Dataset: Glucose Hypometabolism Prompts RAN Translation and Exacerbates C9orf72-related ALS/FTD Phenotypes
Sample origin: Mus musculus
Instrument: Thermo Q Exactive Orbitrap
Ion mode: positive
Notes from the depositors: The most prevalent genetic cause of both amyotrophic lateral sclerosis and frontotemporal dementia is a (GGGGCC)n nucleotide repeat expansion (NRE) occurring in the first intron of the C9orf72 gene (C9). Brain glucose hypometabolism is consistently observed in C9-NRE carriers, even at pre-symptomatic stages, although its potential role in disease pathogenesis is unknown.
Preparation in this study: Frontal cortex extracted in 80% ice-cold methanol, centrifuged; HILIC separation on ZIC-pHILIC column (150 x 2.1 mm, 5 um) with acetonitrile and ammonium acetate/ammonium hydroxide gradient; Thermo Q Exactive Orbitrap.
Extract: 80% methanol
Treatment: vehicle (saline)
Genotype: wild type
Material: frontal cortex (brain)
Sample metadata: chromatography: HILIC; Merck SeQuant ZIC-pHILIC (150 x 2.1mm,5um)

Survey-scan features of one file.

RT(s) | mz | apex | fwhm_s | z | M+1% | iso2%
295 | 83.060 | 4.1e6 | 8 | - | - | -
300 | 118.086 | 6.6e5 | 24 | - | - | -
301 | 83.060 | 4.9e6 | 11 | - | - | -
303 | 232.153 | 4.6e6 | 16 | 1 | 11 | 1
303 | 123.055 | 1.5e6 | 7 | - | - | -
304 | 150.112 | 5.0e6 | 7 | 1 | 6 | -
305 | 102.127 | 4.4e5 | 5 | 1 | 13 | -
308 | 118.086 | 7.6e5 | 14 | - | - | -
308 | 144.138 | 4.7e5 | 12 | 1 | 13 | -
309 | 95.060 | 5.8e5 | 18 | - | - | -
312 | 83.060 | 6.3e6 | 18 | - | - | -
312 | 81.044 | 1.7e6 | 13 | - | - | -
312 | 172.132 | 8.9e5 | 5 | - | - | -
312 | 104.070 | 4.0e5 | 28 | - | - | -
314 | 269.100 | 3.1e6 | 20 | - | - | -
315 | 268.103 | 3.0e8 | 19 | 1 | 11 | 1
315 | 479.190 | 2.5e6 | 20 | 1 | 20 | 5
315 | 123.055 | 1.5e6 | 10 | - | - | -
315 | 543.184 | 6.1e5 | 16 | - | - | -
315 | 309.129 | 4.7e5 | 19 | - | - | -
315 | 234.076 | 4.7e5 | 19 | - | - | -
316 | 294.099 | 6.0e5 | 24 | - | - | -
317 | 114.066 | 1.8e6 | 13 | - | - | -
317 | 268.115 | 1.6e6 | 18 | - | - | -
317 | 268.122 | 7.6e5 | 18 | - | - | -
317 | 312.109 | 4.3e5 | 22 | - | - | -
318 | 114.091 | 1.2e6 | 5 | - | - | -
318 | 134.117 | 5.2e5 | 13 | - | - | -
319 | 180.137 | 9.3e6 | 37 | 1 | 12 | 1
319 | 123.055 | 1.4e6 | 21 | - | - | -
319 | 224.163 | 7.6e5 | 36 | 1 | 18 | -
321 | 236.163 | 4.3e6 | 26 | 1 | 16 | 1
321 | 172.132 | 3.4e6 | 13 | 1 | 9 | -
321 | 81.044 | 1.3e6 | 6 | - | - | -
322 | 113.070 | 6.7e5 | 7 | - | - | -
323 | 83.060 | 4.8e6 | 9 | - | - | -
323 | 137.058 | 6.2e5 | 10 | - | - | -
324 | 177.088 | 5.3e5 | 23 | 1 | 9 | -
327 | 136.061 | 3.8e7 | 16 | 1 | 5 | -
327 | 114.091 | 1.2e6 | 13 | - | - | -
